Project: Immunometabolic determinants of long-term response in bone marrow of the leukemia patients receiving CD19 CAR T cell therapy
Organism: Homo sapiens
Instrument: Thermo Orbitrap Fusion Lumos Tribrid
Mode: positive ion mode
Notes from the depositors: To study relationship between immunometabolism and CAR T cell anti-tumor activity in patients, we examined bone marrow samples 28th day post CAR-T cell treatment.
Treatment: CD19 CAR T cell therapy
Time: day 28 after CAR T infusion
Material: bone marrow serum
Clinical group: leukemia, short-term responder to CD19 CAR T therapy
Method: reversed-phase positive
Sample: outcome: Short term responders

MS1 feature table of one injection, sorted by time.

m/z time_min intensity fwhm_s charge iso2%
381.1521 11.42 9.0e5 13 - -
515.3709 11.42 9.0e5 8 - -
414.2488 11.42 8.8e5 27 - -
267.1590 11.42 8.7e5 30 - -
486.3063 11.42 8.6e5 15 - -
446.2386 11.42 8.6e5 29 - -
133.1011 11.42 8.2e5 36 - -
135.1168 11.42 8.1e5 28 - -
112.5196 11.42 8.1e5 16 - -
505.2816 11.42 7.8e5 11 - -
167.1066 11.42 7.7e5 31 - -
453.2464 11.42 7.7e5 15 - -
177.1275 11.42 7.6e5 27 - -
546.3286 11.42 6.8e5 31 - -
534.2910 11.42 6.5e5 3 - -
125.0709 11.42 6.2e5 8 - -
411.1627 11.42 6.0e5 3 - -
318.1913 11.43 4.9e6 30 1 -
535.3972 11.43 3.4e6 4 1 -
464.2846 11.43 2.1e6 17 - -
338.3420 11.43 1.8e6 5 - -
406.3293 11.43 1.6e6 4 - -
415.3420 11.43 1.4e6 2 - -
395.1678 11.43 9.3e5 11 - -
425.1785 11.43 9.1e5 11 - -
183.1017 11.43 8.9e5 33 - -
351.1416 11.43 8.9e5 12 - -
376.1966 11.43 8.6e5 14 - -
469.2408 11.43 7.6e5 19 - -
492.2807 11.43 7.5e5 26 - -
420.2231 11.43 7.3e5 6 - -
731.5019 11.43 7.2e5 3 - -
522.3273 11.43 7.1e5 12 - -
513.2669 11.43 6.5e5 11 - -
477.3548 11.43 6.1e5 3 - -
473.2817 11.44 4.0e6 3 1 -
591.4596 11.44 3.7e6 3 - -
828.5511 11.44 3.7e6 3 1 -
383.2047 11.44 2.9e6 9 - -
518.3374 11.44 2.1e6 3 - -
543.4021 11.44 1.8e6 4 - -
402.2489 11.44 1.7e6 31 - -
374.2173 11.44 1.7e6 29 - -
330.2276 11.44 1.6e6 25 - -
961.6116 11.44 1.5e6 2 - -
395.2047 11.44 1.5e6 15 - -
725.3620 11.44 1.5e6 3 - -
998.2884 11.44 1.4e6 13 - -
635.4854 11.44 1.3e6 4 - -
311.1471 11.44 1.2e6 20 - -
408.2595 11.44 1.0e6 13 - -
153.0910 11.44 9.2e5 32 - -
402.2852 11.44 9.0e5 25 - -
587.4285 11.44 8.9e5 3 - -
540.4633 11.44 8.3e5 15 - -
577.4438 11.44 8.1e5 5 - -
461.3610 11.44 7.7e5 5 - -
225.1850 11.44 7.3e5 4 - -
384.2033 11.44 7.3e5 3 - -
342.2274 11.44 7.0e5 33 - -
337.1260 11.44 6.8e5 10 - -
126.1364 11.44 6.5e5 39 - -
262.1438 11.44 6.4e5 6 - -
342.1910 11.44 6.4e5 14 - -
479.2616 11.44 6.1e5 3 - -
414.2853 11.44 5.8e5 13 - -
203.2200 11.44 5.8e5 6 - -
376.2330 11.45 4.4e6 22 1 -
617.4741 11.45 4.1e6 4 1 -
420.2595 11.45 3.9e6 16 1 -
404.2644 11.45 3.7e6 28 - -
390.2488 11.45 3.5e6 26 1 -
577.4825 11.45 3.5e6 7 1 -
362.2174 11.45 3.4e6 22 - -
561.4125 11.45 3.0e6 4 1 -
302.1965 11.45 2.7e6 29 - -
589.4441 11.45 2.7e6 4 1 -
575.4668 11.45 2.5e6 8 - -
432.2593 11.45 2.5e6 20 - -
545.4180 11.45 2.4e6 4 - -
679.4397 11.45 2.4e6 3 1 -
448.2907 11.45 2.2e6 16 1 -
830.5641 11.45 2.2e6 3 1 -
374.2538 11.45 2.1e6 28 - -
434.2751 11.45 2.1e6 16 - -
388.2331 11.45 2.1e6 25 - -
802.5359 11.45 2.1e6 4 1 -
278.1387 11.45 2.0e6 29 - -
460.2907 11.45 2.0e6 22 - -
418.2802 11.45 2.0e6 18 - -
360.2018 11.45 1.9e6 21 - -
344.2068 11.45 1.9e6 31 - -
633.4701 11.45 1.8e6 7 1 -
404.2282 11.45 1.8e6 14 - -
358.2224 11.45 1.8e6 28 - -
482.3243 11.45 1.8e6 14 1 -
388.2697 11.45 1.7e6 24 - -
724.3624 11.45 1.7e6 3 - -
300.1808 11.45 1.7e6 30 - -
495.4043 11.45 1.6e6 4 - -
